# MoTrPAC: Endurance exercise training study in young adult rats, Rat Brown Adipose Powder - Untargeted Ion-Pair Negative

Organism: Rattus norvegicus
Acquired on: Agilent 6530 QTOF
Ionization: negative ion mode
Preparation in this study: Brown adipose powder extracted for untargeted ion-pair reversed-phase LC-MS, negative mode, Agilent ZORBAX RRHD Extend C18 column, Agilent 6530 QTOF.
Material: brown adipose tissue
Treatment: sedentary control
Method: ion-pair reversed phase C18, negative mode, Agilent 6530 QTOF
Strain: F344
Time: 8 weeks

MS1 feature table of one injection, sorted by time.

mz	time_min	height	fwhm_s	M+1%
433.011	6.47	2.8e3	8	-
448.977	6.47	2.8e3	6	-
208.984	6.47	2.8e3	7	-
365.043	6.47	2.2e3	6	-
450.978	6.47	2.1e3	7	-
354.935	6.47	2.0e3	5	-
342.979	6.47	2.0e3	7	-
247.014	6.49	8.5e3	9	13
329.017	6.49	7.4e3	8	-
204.965	6.49	5.1e3	8	-
316.979	6.49	5.0e3	17	-
411.020	6.49	4.6e3	9	-
371.005	6.49	4.0e3	6	-
441.030	6.49	3.3e3	7	-
336.963	6.49	3.3e3	6	-
264.904	6.49	2.7e3	10	-
318.973	6.49	2.4e3	15	-
335.034	6.49	2.4e3	7	-
287.053	6.51	5.1e3	5	-
368.972	6.51	3.8e3	10	-
111.020	6.51	3.6e3	6	-
418.967	6.51	2.7e3	5	-
234.976	6.52	8.4e3	17	-
341.024	6.52	5.7e3	10	-
229.012	6.52	4.7e3	8	-
306.952	6.52	4.0e3	9	-
348.973	6.52	2.8e3	6	-
463.013	6.52	2.6e3	7	-
206.960	6.52	2.6e3	8	-
474.969	6.52	2.4e3	13	-
434.937	6.52	2.2e3	7	-
276.941	6.54	5.7e3	12	-
340.995	6.54	4.7e3	12	-
398.982	6.54	4.5e3	14	-
374.992	6.54	4.5e3	15	-
286.969	6.54	3.6e3	8	-
311.015	6.54	3.2e3	8	-
480.986	6.54	3.2e3	14	-
444.961	6.54	2.7e3	11	-
528.990	6.54	2.2e3	9	-
299.006	6.55	1.0e4	13	12
358.946	6.55	5.7e3	6	-
408.991	6.55	5.4e3	7	-
236.972	6.55	3.8e3	19	-
387.017	6.55	3.5e3	5	-
378.978	6.55	2.6e3	14	-
392.966	6.55	2.5e3	15	-
349.054	6.55	2.5e3	5	-
236.948	6.55	2.3e3	7	-
520.996	6.55	2.3e3	10	-
160.963	6.55	2.1e3	5	-
381.010	6.57	9.3e3	13	15
422.996	6.57	5.1e3	9	-
388.957	6.57	4.9e3	9	26
282.958	6.57	3.1e3	12	-
519.056	6.57	2.7e3	10	-
400.974	6.57	2.5e3	8	-
458.922	6.57	2.3e3	5	-
516.958	6.57	2.2e3	10	-
445.009	6.57	2.2e3	6	-
579.073	6.57	2.1e3	5	-
364.969	6.59	4.2e3	5	-
555.084	6.59	4.1e3	8	-
385.003	6.59	3.8e3	6	-
549.064	6.59	3.3e3	6	-
363.014	6.59	2.7e3	7	-
451.032	6.59	2.4e3	7	-
438.990	6.59	2.2e3	11	-
577.066	6.59	2.1e3	6	-
176.989	6.59	2.1e3	9	-
515.103	6.60	4.5e3	5	-
531.091	6.60	3.9e3	6	-
200.955	6.60	3.2e3	9	-
377.056	6.60	3.1e3	7	-
287.024	6.60	2.6e3	6	-
298.024	6.60	2.4e3	8	-
547.053	6.60	2.2e3	7	-
368.153	6.60	2.1e3	13	-
426.022	6.60	2.0e3	26	-
505.140	6.62	7.1e3	5	34
491.114	6.62	5.5e3	5	-
399.027	6.62	4.5e3	9	-
132.924	6.62	4.3e3	14	-
382.995	6.62	4.3e3	6	-
146.983	6.62	4.2e3	13	-
99.926	6.62	4.2e3	12	-
549.112	6.62	4.1e3	6	-
543.094	6.62	4.1e3	5	-
117.929	6.62	4.0e3	7	-
498.986	6.62	3.7e3	12	-
100.934	6.62	3.4e3	12	-
421.014	6.62	3.4e3	6	-
391.082	6.62	3.4e3	7	-
473.085	6.62	3.1e3	4	-
543.049	6.62	2.9e3	6	-
383.053	6.62	2.8e3	5	-
115.921	6.62	2.6e3	12	-
601.056	6.62	2.3e3	9	-
191.020	6.62	2.2e3	20	-
407.173	6.64	8.5e3	5	34
323.041	6.64	7.6e3	6	-
59.015	6.64	6.8e3	14	-
367.088	6.64	6.6e3	6	-
525.079	6.64	6.2e3	7	-
315.096	6.64	6.1e3	6	-
423.000	6.64	5.5e3	10	-
461.047	6.64	5.3e3	11	-
379.045	6.64	5.2e3	8	-
587.143	6.64	5.1e3	5	-
92.929	6.64	4.8e3	5	-
449.091	6.64	4.3e3	5	-
511.157	6.64	4.3e3	4	-
263.038	6.64	4.1e3	5	-
307.068	6.64	4.0e3	6	-
116.051	6.64	3.0e3	4	-
94.926	6.64	2.9e3	6	-
567.072	6.64	2.7e3	5	-
589.139	6.64	2.4e3	4	-
545.094	6.64	2.3e3	4	-
593.161	6.64	2.2e3	4	-
513.152	6.64	2.1e3	5	-
665.052	6.64	2.1e3	6	-
141.017	6.65	8.1e3	13	-
261.041	6.65	7.6e3	5	-
300.040	6.65	5.1e3	13	-
346.297	6.65	4.2e3	17	-
505.000	6.65	3.9e3	16	-
225.065	6.65	3.6e3	5	-
358.952	6.65	3.4e3	4	-
387.024	6.65	3.2e3	4	-
483.026	6.65	3.1e3	7	-
427.028	6.65	3.1e3	4	-
487.106	6.65	2.9e3	4	-
329.112	6.65	2.4e3	5	-
419.029	6.65	2.2e3	5	-
663.046	6.65	2.2e3	5	-
103.040	6.67	3.9e3	4	-
457.051	6.67	3.7e3	5	-
1037.932	6.67	2.1e3	22	-
297.036	6.69	8.5e3	4	-
274.992	6.69	6.7e3	3	-
335.012	6.69	6.0e3	3	-
290.966	6.69	5.0e3	4	-
283.019	6.69	3.3e3	3	-
455.082	6.69	3.0e3	8	-
591.074	6.69	2.6e3	4	-
253.010	6.70	8.9e3	21	-
268.977	6.70	7.4e3	12	-
940.972	6.70	6.4e3	9	15
431.035	6.70	6.0e3	6	-
656.973	6.70	6.0e3	7	-
1022.983	6.70	5.9e3	6	-
574.964	6.70	5.5e3	9	-
752.992	6.70	4.5e3	4	-
1038.947	6.70	4.1e3	5	-
1119.001	6.70	4.0e3	8	-
420.923	6.70	4.0e3	7	-
592.936	6.70	4.0e3	8	-
650.958	6.70	3.5e3	10	-
946.988	6.70	3.0e3	3	-
403.040	6.70	2.7e3	6	-
746.977	6.72	9.2e3	11	15
925.007	6.72	8.9e3	8	-
828.989	6.72	7.3e3	8	18
286.948	6.72	6.6e3	8	-
1016.969	6.72	5.6e3	7	29
328.996	6.72	5.4e3	18	-
822.971	6.72	4.3e3	7	-
764.949	6.72	3.7e3	8	20
570.282	6.72	2.6e3	7	-
625.031	6.72	2.5e3	6	-
991.039	6.72	2.2e3	4	-
668.930	6.72	2.1e3	7	-
250.973	6.74	9.1e3	5	-
1188.984	6.74	4.7e3	6	-
1194.997	6.74	4.2e3	6	61
1001.002	6.74	3.9e3	6	-
1191.008	6.74	3.0e3	6	-
363.034	6.74	2.9e3	8	-
469.901	6.74	2.8e3	6	-
1051.946	6.74	2.6e3	21	-
840.946	6.74	2.5e3	7	-
466.904	6.74	2.5e3	5	-
911.976	6.74	2.3e3	5	-
398.940	6.75	1.1e4	7	13
634.992	6.75	1.1e4	6	12
1083.987	6.75	8.6e3	5	-
1112.986	6.75	8.4e3	8	31
470.900	6.75	7.8e3	6	-
936.964	6.75	7.1e3	6	28
881.041	6.75	5.9e3	5	-
994.984	6.75	5.4e3	6	27
1130.958	6.75	4.9e3	7	30
642.915	6.75	4.7e3	5	-
467.901	6.75	4.2e3	6	-
468.900	6.75	3.9e3	7	-
1105.975	6.75	3.6e3	6	75
640.915	6.75	3.3e3	5	63
458.962	6.75	3.2e3	7	-
472.903	6.75	3.1e3	6	-
178.885	6.75	2.8e3	12	-
1180.021	6.75	2.8e3	6	-
639.915	6.75	2.7e3	6	-
288.943	6.75	2.7e3	18	-
1034.940	6.75	2.5e3	7	-
814.927	6.75	2.5e3	4	-
878.215	6.75	2.4e3	4	-
838.071	6.75	2.3e3	5	-
687.048	6.75	2.1e3	4	-
341.004	6.77	4.0e3	7	-
666.058	6.77	3.1e3	6	-
271.934	6.77	2.5e3	10	-
502.988	6.80	6.0e3	6	-
504.984	6.80	3.2e3	7	-
435.021	6.82	7.7e3	6	20
679.010	6.82	3.4e3	6	-
1024.043	6.82	2.9e3	4	-
263.008	6.84	1.1e4	6	-
491.032	6.84	9.7e3	7	14
349.082	6.84	9.5e3	5	-
373.023	6.84	7.4e3	8	-
506.997	6.84	4.6e3	7	-
265.004	6.84	4.5e3	6	-
611.044	6.84	4.2e3	5	-
493.084	6.84	3.6e3	5	-
313.004	6.84	2.7e3	9	-
513.015	6.84	2.3e3	14	-
305.055	6.85	8.8e3	6	-
543.077	6.85	6.8e3	5	-
379.039	6.85	6.6e3	8	-
355.098	6.85	5.6e3	5	-
261.029	6.85	5.6e3	9	-
445.050	6.85	5.3e3	5	-
439.030	6.85	5.2e3	6	18
431.085	6.85	5.2e3	4	-
457.002	6.85	5.1e3	5	30
218.982	6.85	4.7e3	7	-
387.058	6.85	4.6e3	5	-
475.111	6.85	4.2e3	4	-
389.037	6.85	3.8e3	5	-
352.956	6.85	3.4e3	8	-
524.970	6.85	3.1e3	8	-
499.052	6.85	2.9e3	6	-
319.017	6.85	2.8e3	7	-
565.058	6.85	2.5e3	5	-
300.984	6.85	2.4e3	7	-
583.032	6.85	2.2e3	5	-
220.979	6.85	2.0e3	6	-
395.004	6.87	6.7e3	7	-
180.842	6.87	5.5e3	6	-
185.044	6.87	4.9e3	6	-
261.030	6.87	4.8e3	7	-
767.057	6.87	3.7e3	6	33
789.038	6.87	3.0e3	6	-
318.077	6.87	3.0e3	6	-
401.022	6.87	2.9e3	15	-
426.077	6.87	2.5e3	5	-
393.077	6.87	2.3e3	4	-
595.043	6.89	9.1e3	7	19
189.040	6.89	5.9e3	7	-
178.845	6.89	5.7e3	6	-
478.089	6.89	4.2e3	5	-
115.921	6.89	4.0e3	9	-
500.073	6.89	2.7e3	5	-
141.915	6.89	2.6e3	4	-
999.922	6.89	2.0e3	5	-
617.025	6.90	4.8e3	10	-
382.051	6.90	3.7e3	6	-
100.934	6.90	3.5e3	19	-
335.012	6.90	3.4e3	19	-
385.022	6.90	3.2e3	12	-
484.960	6.90	2.9e3	13	-
292.047	6.90	2.6e3	5	-
445.008	6.90	2.3e3	15	-
1019.080	6.90	2.3e3	6	-
532.025	6.90	2.1e3	6	-
1041.059	6.90	2.0e3	7	48
360.014	6.92	9.9e3	7	-
301.967	6.92	7.6e3	10	-
847.067	6.92	6.8e3	7	37
191.020	6.92	5.1e3	6	-
338.033	6.92	5.0e3	6	-
198.918	6.92	4.4e3	9	-
176.936	6.92	3.1e3	12	-
265.944	6.92	3.0e3	6	-
355.025	6.92	2.9e3	4	-
328.059	6.92	2.5e3	7	-
869.049	6.94	4.5e3	7	29
255.984	6.94	3.5e3	19	-
248.022	6.94	2.9e3	6	-
250.995	6.94	2.8e3	7	-
406.009	6.94	2.4e3	5	-
533.229	6.95	2.9e3	6	-
494.045	6.95	2.7e3	11	-
724.086	6.95	2.4e3	9	-
350.978	6.97	1.0e4	19	11
274.992	6.97	5.2e3	19	-
460.134	6.97	4.4e3	6	-
304.982	6.97	4.0e3	6	-
569.206	6.97	3.4e3	5	-
308.931	6.97	3.0e3	7	-
596.223	6.97	2.7e3	4	-
468.090	6.97	2.5e3	4	-
310.102	6.99	6.2e3	6	-
290.961	6.99	5.2e3	10	-
372.962	6.99	4.9e3	11	-
110.986	6.99	2.8e3	7	-
392.105	6.99	2.2e3	6	-
310.203	6.99	2.1e3	20	-
390.933	7.00	3.5e3	15	-
424.938	7.00	2.8e3	8	-
296.974	7.00	2.7e3	9	-
454.961	7.00	2.5e3	11	-
408.969	7.00	2.3e3	10	-
388.936	7.00	2.0e3	14	-
432.981	7.02	6.5e3	17	-
356.994	7.02	5.2e3	16	-
446.098	7.02	2.9e3	6	-
223.020	7.02	2.5e3	14	-
542.981	7.02	2.3e3	10	-
402.962	7.02	2.1e3	8	-
236.947	7.02	2.1e3	10	-
236.972	7.04	5.1e3	14	-
474.965	7.04	3.1e3	18	-
382.012	7.04	2.5e3	7	-
540.970	7.04	2.1e3	11	-
61.989	7.05	8.9e3	19	-
131.945	7.05	3.0e3	10	-
596.985	7.05	2.4e3	16	-
410.926	7.05	2.3e3	13	-
141.017	7.07	1.1e4	14	-
276.941	7.07	4.7e3	14	-
282.958	7.07	3.8e3	10	-
229.012	7.07	3.7e3	10	-
556.971	7.07	3.2e3	13	-
456.995	7.07	2.8e3	14	-
520.998	7.07	2.7e3	6	-
318.975	7.07	2.4e3	16	-
472.937	7.07	2.2e3	15	-
353.953	7.07	2.2e3	17	-
518.954	7.07	2.1e3	16	-
463.011	7.09	6.2e3	14	-
514.984	7.09	4.2e3	17	-
392.966	7.09	4.0e3	9	-
347.012	7.09	3.1e3	7	-
400.980	7.09	3.0e3	11	-
580.987	7.09	2.9e3	11	-
134.895	7.09	2.8e3	11	-
219.978	7.09	2.8e3	14	-
117.929	7.09	2.1e3	15	-
476.960	7.09	2.1e3	13	-
517.956	7.09	2.1e3	9	-
435.956	7.09	2.1e3	13	-
340.996	7.10	8.3e3	12	-
132.924	7.10	7.5e3	18	-
505.001	7.10	7.0e3	9	23
498.985	7.10	6.3e3	14	-
398.982	7.10	6.3e3	13	-
387.025	7.10	5.0e3	10	-
416.982	7.10	3.9e3	16	-
438.994	7.10	3.8e3	16	-
469.028	7.10	2.7e3	9	-
482.980	7.10	2.6e3	14	-
425.971	7.10	2.5e3	7	-
368.153	7.10	2.3e3	13	-
173.014	7.10	2.3e3	12	-
334.977	7.10	2.1e3	14	-
381.009	7.12	1.1e4	15	-
234.976	7.12	9.6e3	16	13
480.985	7.12	7.1e3	11	-
316.979	7.12	5.5e3	14	-
305.023	7.12	5.1e3	12	16
358.946	7.12	4.6e3	15	-
374.992	7.12	4.3e3	18	-
143.991	7.12	3.9e3	9	-
516.956	7.12	3.6e3	10	-
440.963	7.12	3.3e3	5	-
587.004	7.12	3.2e3	9	-
522.963	7.12	3.1e3	13	-
434.952	7.12	2.8e3	11	-
598.960	7.12	2.5e3	13	-
176.988	7.12	2.4e3	14	-
1108.121	7.14	4.6e3	3	-
401.042	7.14	3.3e3	5	-
346.297	7.14	3.1e3	41	-
343.970	7.14	2.0e3	14	-
720.054	7.15	1.1e4	3	-
747.081	7.15	8.8e3	3	-
782.060	7.15	7.8e3	4	-
1086.138	7.15	7.1e3	5	49
856.098	7.15	4.5e3	3	38
726.042	7.15	3.6e3	3	-
418.968	7.15	3.1e3	6	-
722.059	7.15	3.0e3	3	-
178.018	7.15	2.9e3	4	-
1013.131	7.17	7.6e3	8	-
892.121	7.17	4.5e3	7	55
774.097	7.17	4.3e3	5	-
673.093	7.17	4.0e3	10	-
951.603	7.17	3.4e3	4	-
